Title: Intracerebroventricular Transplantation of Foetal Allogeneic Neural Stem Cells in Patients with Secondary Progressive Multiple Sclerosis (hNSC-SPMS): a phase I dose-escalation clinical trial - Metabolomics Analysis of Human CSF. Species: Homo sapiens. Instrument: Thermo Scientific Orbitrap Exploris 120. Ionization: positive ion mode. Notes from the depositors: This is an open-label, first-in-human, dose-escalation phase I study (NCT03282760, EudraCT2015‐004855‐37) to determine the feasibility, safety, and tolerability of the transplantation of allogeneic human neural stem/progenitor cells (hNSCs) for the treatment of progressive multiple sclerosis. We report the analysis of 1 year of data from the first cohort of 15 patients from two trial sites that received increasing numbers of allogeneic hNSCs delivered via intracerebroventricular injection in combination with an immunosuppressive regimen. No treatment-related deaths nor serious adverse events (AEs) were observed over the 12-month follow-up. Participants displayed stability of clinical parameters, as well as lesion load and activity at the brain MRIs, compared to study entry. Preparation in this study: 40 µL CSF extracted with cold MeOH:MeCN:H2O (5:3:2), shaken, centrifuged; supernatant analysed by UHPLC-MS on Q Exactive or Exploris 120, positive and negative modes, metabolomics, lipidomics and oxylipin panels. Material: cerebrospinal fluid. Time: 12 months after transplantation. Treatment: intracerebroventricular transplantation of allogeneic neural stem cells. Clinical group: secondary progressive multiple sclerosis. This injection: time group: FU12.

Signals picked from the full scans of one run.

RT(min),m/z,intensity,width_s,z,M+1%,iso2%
3.92,282.9104,2.7e5,6,-,-,-
3.92,119.0295,2.5e5,3,-,-,-
3.92,834.6660,1.2e5,3,-,-,-
3.92,249.9572,1.1e5,3,-,-,-
3.92,891.5810,4.4e5,1,-,-,-
3.92,112.5198,3.9e5,5,-,-,-
3.92,836.0438,3.3e5,1,-,-,-
3.92,891.3791,2.9e5,3,-,-,-
3.92,959.1122,1.2e5,3,-,-,-
3.92,241.8839,1.0e5,4,-,-,-
3.92,835.9194,3.3e5,1,-,-,-
3.92,891.7799,2.1e5,6,-,-,-
3.92,890.7144,2.0e5,2,-,-,-
3.92,108.5177,1.0e5,4,-,-,-
3.92,83.0375,1.0e5,13,-,-,-
3.92,611.1686,8.8e4,17,-,-,-
3.93,786.8656,2.8e5,3,-,-,-
3.93,834.9196,1.3e5,2,-,-,-
3.93,890.3126,1.3e5,4,-,-,-
3.94,891.6463,2.3e5,3,-,-,-
3.94,743.0955,2.0e5,2,-,-,-
3.94,742.3192,1.4e5,1,-,-,-
3.94,786.5123,1.3e5,2,-,-,-
3.94,96.5150,7.7e4,2,-,-,-
3.94,955.3350,2.1e5,5,-,-,-
3.94,953.7641,2.1e5,2,-,-,-
3.94,113.5175,1.8e5,17,-,-,-
3.94,169.9603,9.7e4,4,-,-,-
3.94,133.9747,8.6e4,6,-,-,-
3.95,140.0683,1.6e5,19,-,-,-
3.95,835.7946,1.6e5,3,-,-,-
3.95,891.7137,1.5e5,4,-,-,-
3.95,835.6698,1.4e5,2,-,-,-
3.95,522.1364,1.1e5,11,-,-,-
3.95,94.5469,9.1e4,9,-,-,-
3.95,562.1296,8.0e4,7,-,-,-
3.95,954.9759,2.4e5,2,-,-,-
3.96,834.9803,2.6e5,2,-,-,-
3.96,247.9434,8.6e4,6,-,-,-
3.96,743.3175,1.8e5,1,-,-,-
